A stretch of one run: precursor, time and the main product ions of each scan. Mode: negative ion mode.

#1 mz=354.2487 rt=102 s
mz[93.033]=100; mz[79.956]=73; mz[274.094]=62; mz[196.048]=40; mz[94.035]=29; mz[195.040]=27; mz[290.083]=26; mz[80.966]=18; mz[273.085]=17; mz[272.076]=14; mz[116.073]=11; mz[326.053]=11; mz[184.053]=9; mz[289.084]=9; mz[352.036]=9; mz[81.950]=6; mz[134.044]=6; mz[155.986]=6; mz[181.063]=6; mz[182.063]=6; mz[196.068]=6; mz[197.059]=6

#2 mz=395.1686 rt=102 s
mz[354.047]=100; mz[59.015]=23; mz[134.049]=23; mz[274.103]=23; mz[274.089]=17; mz[355.042]=17; mz[61.989]=11; mz[79.956]=11; mz[93.036]=11; mz[115.038]=11; mz[129.056]=11; mz[196.048]=11; mz[241.077]=11; mz[273.085]=11; mz[283.078]=11; mz[94.036]=6; mz[115.044]=6; mz[116.927]=6; mz[129.046]=6; mz[227.195]=6; mz[272.067]=6; mz[283.092]=6

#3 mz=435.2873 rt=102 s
mz[167.008]=100; mz[435.291]=96; mz[375.036]=77; mz[110.986]=68; mz[267.269]=44; mz[78.963]=22; mz[376.043]=9; mz[61.990]=6; mz[123.992]=6; mz[135.051]=6; mz[139.037]=6; mz[94.990]=3; mz[115.038]=3; mz[134.045]=3; mz[152.995]=3; mz[255.229]=3; mz[265.245]=3; mz[353.041]=3; mz[353.334]=3; mz[375.174]=3; mz[403.254]=3; mz[403.271]=3

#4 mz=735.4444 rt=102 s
mz[657.470]=100; mz[735.438]=26; mz[435.289]=26; mz[267.267]=16; mz[620.369]=16; mz[167.008]=13; mz[661.515]=13; mz[685.523]=13; mz[110.984]=10; mz[658.464]=10; mz[661.435]=10; mz[685.549]=10; mz[114.035]=6; mz[158.023]=6; mz[255.110]=6; mz[301.214]=6; mz[302.214]=6; mz[303.246]=6; mz[375.019]=6; mz[661.529]=6; mz[662.455]=6; mz[78.958]=3

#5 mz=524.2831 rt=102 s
mz[327.239]=100; mz[227.202]=67; mz[283.255]=67; mz[327.224]=67; mz[59.013]=33; mz[116.928]=33; mz[214.048]=33; mz[227.193]=33; mz[283.239]=33; mz[316.998]=33; mz[390.998]=33; mz[453.137]=33; mz[466.335]=33

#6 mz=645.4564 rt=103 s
mz[253.221]=100; mz[255.233]=100; mz[391.221]=100; mz[78.958]=50; mz[152.991]=50; mz[227.200]=50; mz[352.262]=50; mz[381.194]=50; mz[389.222]=50; mz[391.246]=50

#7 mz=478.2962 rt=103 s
mz[253.221]=100; mz[281.249]=34; mz[78.957]=21; mz[115.040]=21; mz[129.054]=14; mz[134.047]=14; mz[196.038]=14; mz[254.217]=14; mz[61.988]=7; mz[80.913]=7; mz[140.006]=7; mz[140.016]=7; mz[172.991]=7; mz[180.040]=7; mz[241.072]=7; mz[282.244]=7; mz[287.140]=7; mz[310.284]=7; mz[375.016]=7; mz[375.033]=7; mz[393.007]=7; mz[393.243]=7

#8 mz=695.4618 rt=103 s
mz[695.463]=100; mz[255.233]=24; mz[391.212]=24; mz[267.145]=16; mz[417.242]=16; mz[621.436]=16; mz[96.968]=8; mz[129.051]=8; mz[152.996]=8; mz[267.079]=8; mz[267.152]=8; mz[277.213]=8; mz[281.100]=8; mz[303.207]=8; mz[406.112]=8; mz[417.219]=8; mz[419.245]=8; mz[478.269]=8; mz[534.486]=8; mz[554.379]=8; mz[555.412]=8; mz[613.308]=8

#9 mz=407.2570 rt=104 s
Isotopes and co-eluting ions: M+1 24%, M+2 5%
mz[167.009]=100; mz[407.257]=78; mz[110.986]=63; mz[239.235]=44; mz[78.962]=33; mz[375.229]=8; mz[104.972]=2; mz[137.003]=2; mz[129.054]=2; mz[240.240]=2; mz[59.013]=1; mz[61.990]=1; mz[94.987]=1; mz[134.986]=1; mz[237.231]=1

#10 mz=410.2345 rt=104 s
mz[407.248]=100; mz[167.013]=55; mz[375.033]=42; mz[353.043]=40; mz[239.243]=35; mz[110.983]=18; mz[61.990]=14; mz[78.967]=9; mz[134.047]=9; mz[375.231]=9; mz[408.267]=9; mz[59.012]=5; mz[79.956]=5; mz[114.979]=5; mz[115.034]=5; mz[116.047]=5; mz[116.930]=5; mz[124.044]=5; mz[129.051]=5; mz[162.015]=5; mz[168.068]=5; mz[241.062]=5

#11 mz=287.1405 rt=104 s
mz[137.069]=100; mz[111.017]=80; mz[117.036]=80; mz[169.099]=80; mz[109.078]=60; mz[149.034]=60; mz[154.074]=60; mz[167.080]=60; mz[171.091]=60; mz[122.050]=40; mz[156.076]=40; mz[156.983]=40; mz[167.088]=40; mz[255.112]=40; mz[41.997]=20; mz[91.049]=20; mz[94.051]=20; mz[96.036]=20; mz[96.957]=20; mz[115.037]=20; mz[117.025]=20; mz[120.067]=20

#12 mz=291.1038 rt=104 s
mz[129.053]=100; mz[61.989]=75; mz[111.018]=50; mz[41.999]=25; mz[77.038]=25; mz[89.988]=25; mz[96.964]=25; mz[121.025]=25; mz[149.039]=25; mz[169.093]=25; mz[176.853]=25; mz[187.035]=25; mz[200.053]=25; mz[261.101]=25; mz[264.090]=25

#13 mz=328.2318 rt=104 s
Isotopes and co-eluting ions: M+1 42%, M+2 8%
mz[61.992]=100; mz[129.058]=67; mz[185.965]=67; mz[74.025]=33; mz[78.918]=33; mz[131.036]=33; mz[143.947]=33; mz[162.057]=33; mz[164.034]=33; mz[164.048]=33; mz[257.043]=33; mz[266.220]=33

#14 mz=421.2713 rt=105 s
mz[253.257]=100; mz[78.966]=80; mz[167.015]=80; mz[253.212]=60; mz[59.013]=40; mz[61.990]=40; mz[110.981]=40; mz[80.967]=20; mz[98.022]=20; mz[110.993]=20; mz[115.037]=20; mz[129.048]=20; mz[136.998]=20; mz[253.087]=20; mz[283.258]=20; mz[351.250]=20

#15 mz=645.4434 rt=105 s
mz[645.441]=100; mz[153.000]=35; mz[391.215]=35; mz[253.203]=23; mz[253.223]=23; mz[389.197]=23; mz[421.273]=23; mz[78.956]=12; mz[148.020]=12; mz[152.988]=12; mz[255.217]=12; mz[255.242]=12; mz[267.065]=12; mz[363.193]=12; mz[375.027]=12; mz[409.227]=12; mz[417.239]=12

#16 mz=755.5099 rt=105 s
mz[673.476]=100; mz[281.246]=95; mz[267.242]=45; mz[703.534]=45; mz[705.567]=45; mz[282.246]=30; mz[305.251]=30; mz[391.218]=30; mz[417.227]=30; mz[674.476]=30; mz[737.470]=30; mz[253.217]=15; mz[255.222]=15; mz[279.224]=15; mz[291.216]=15; mz[295.256]=15; mz[303.236]=15; mz[306.246]=15; mz[645.434]=15; mz[645.466]=15; mz[703.549]=15; mz[703.568]=15

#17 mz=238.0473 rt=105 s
mz[55.019]=100

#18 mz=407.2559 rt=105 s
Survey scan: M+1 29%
mz[167.009]=100; mz[407.251]=75; mz[110.984]=62; mz[239.239]=47; mz[78.958]=47; mz[104.972]=4; mz[137.000]=4; mz[375.215]=4; mz[59.011]=2; mz[61.987]=2; mz[134.984]=2; mz[329.187]=2

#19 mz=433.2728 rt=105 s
mz[167.009]=100; mz[265.252]=61; mz[110.984]=51; mz[78.958]=30; mz[375.035]=15; mz[61.988]=8; mz[129.054]=8; mz[134.047]=8; mz[255.226]=8; mz[401.242]=8; mz[61.983]=4; mz[115.035]=4; mz[169.095]=4; mz[192.038]=4; mz[209.070]=4; mz[281.105]=4; mz[349.196]=4; mz[376.027]=4; mz[389.092]=4; mz[389.155]=4; mz[401.259]=4

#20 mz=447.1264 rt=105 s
mz[167.009]=100; mz[433.265]=100; mz[61.988]=67; mz[129.058]=67; mz[169.102]=67; mz[255.121]=67; mz[287.138]=67; mz[311.084]=67; mz[388.064]=67; mz[59.015]=33; mz[78.957]=33; mz[88.006]=33; mz[110.981]=33; mz[134.044]=33; mz[150.061]=33; mz[156.030]=33; mz[165.041]=33; mz[167.018]=33; mz[168.066]=33; mz[174.053]=33; mz[225.101]=33; mz[265.245]=33

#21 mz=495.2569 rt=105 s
mz[447.129]=100; mz[283.241]=67; mz[353.048]=67; mz[61.989]=33; mz[153.002]=33; mz[167.006]=33; mz[287.135]=33; mz[327.227]=33; mz[375.054]=33; mz[447.141]=33; mz[447.296]=33

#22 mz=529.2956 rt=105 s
mz[375.019]=100; mz[529.297]=100; mz[119.945]=50; mz[152.989]=50; mz[255.215]=50; mz[304.228]=50; mz[305.234]=50; mz[376.054]=50; mz[377.016]=50; mz[391.009]=50; mz[447.126]=50; mz[447.293]=50; mz[486.087]=50

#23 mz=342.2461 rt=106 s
mz[134.049]=100; mz[44.998]=40; mz[59.014]=40; mz[74.027]=40; mz[115.038]=40; mz[61.983]=20; mz[115.046]=20; mz[129.048]=20; mz[131.040]=20; mz[138.023]=20; mz[146.079]=20; mz[147.079]=20; mz[155.944]=20; mz[168.063]=20; mz[204.035]=20; mz[242.171]=20; mz[295.049]=20; mz[296.073]=20

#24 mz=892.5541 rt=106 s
mz[818.570]=100; mz[327.229]=9; mz[819.551]=9; mz[61.991]=6; mz[327.242]=6; mz[742.524]=6; mz[744.554]=6; mz[794.547]=6; mz[816.577]=6; mz[115.035]=3; mz[119.945]=3; mz[129.050]=3; mz[134.952]=3; mz[283.249]=3; mz[329.246]=3; mz[355.257]=3; mz[718.530]=3; mz[756.538]=3; mz[771.502]=3; mz[790.512]=3; mz[791.528]=3; mz[802.576]=3

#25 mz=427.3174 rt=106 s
mz[61.991]=100; mz[129.059]=54; mz[59.017]=33; mz[130.061]=33; mz[287.145]=22; mz[311.161]=22; mz[349.312]=22; mz[391.004]=22; mz[393.325]=22; mz[117.953]=11; mz[134.050]=11; mz[353.033]=11; mz[354.040]=11; mz[354.055]=11; mz[381.304]=11; mz[390.987]=11; mz[391.997]=11; mz[393.294]=11

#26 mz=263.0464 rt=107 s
mz[115.043]=100; mz[59.014]=33; mz[79.951]=33; mz[96.961]=33; mz[171.133]=33; mz[176.043]=33; mz[219.148]=33; mz[222.962]=33

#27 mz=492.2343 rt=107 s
mz[407.260]=100; mz[61.989]=99; mz[376.032]=39; mz[129.062]=26; mz[167.011]=26; mz[59.014]=13; mz[78.957]=13; mz[171.100]=13; mz[196.033]=13; mz[212.071]=13; mz[214.032]=13; mz[267.230]=13; mz[390.998]=13; mz[418.299]=13; mz[460.211]=13; mz[492.241]=13

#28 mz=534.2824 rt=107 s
mz[281.247]=100; mz[492.331]=75; mz[44.996]=50; mz[274.045]=50; mz[287.142]=50; mz[309.275]=50; mz[407.260]=50; mz[167.006]=25; mz[267.237]=25; mz[283.258]=25; mz[288.139]=25; mz[375.044]=25; mz[376.046]=25; mz[418.305]=25; mz[433.271]=25

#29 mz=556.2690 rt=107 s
mz[303.239]=100; mz[168.010]=40; mz[281.249]=40; mz[282.247]=40; mz[331.260]=40; mz[353.049]=40; mz[375.044]=40; mz[270.035]=20; mz[287.142]=20; mz[304.223]=20; mz[328.224]=20; mz[393.957]=20; mz[476.007]=20; mz[512.309]=20; mz[534.109]=20; mz[534.379]=20; mz[535.994]=20; mz[556.277]=20

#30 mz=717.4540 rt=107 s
mz[253.217]=100; mz[254.224]=70; mz[255.233]=48; mz[256.235]=31; mz[281.249]=28; mz[227.204]=19; mz[282.258]=18; mz[481.313]=11; mz[480.318]=6; mz[453.286]=5; mz[228.200]=4; mz[453.274]=4; mz[461.279]=4; mz[479.305]=4; mz[715.283]=4; mz[168.044]=2; mz[224.074]=2; mz[257.239]=2; mz[283.253]=2; mz[303.226]=2; mz[463.288]=2; mz[478.291]=2

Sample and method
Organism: Homo sapiens
MS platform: ABI Sciex 6600 TripleTOF
This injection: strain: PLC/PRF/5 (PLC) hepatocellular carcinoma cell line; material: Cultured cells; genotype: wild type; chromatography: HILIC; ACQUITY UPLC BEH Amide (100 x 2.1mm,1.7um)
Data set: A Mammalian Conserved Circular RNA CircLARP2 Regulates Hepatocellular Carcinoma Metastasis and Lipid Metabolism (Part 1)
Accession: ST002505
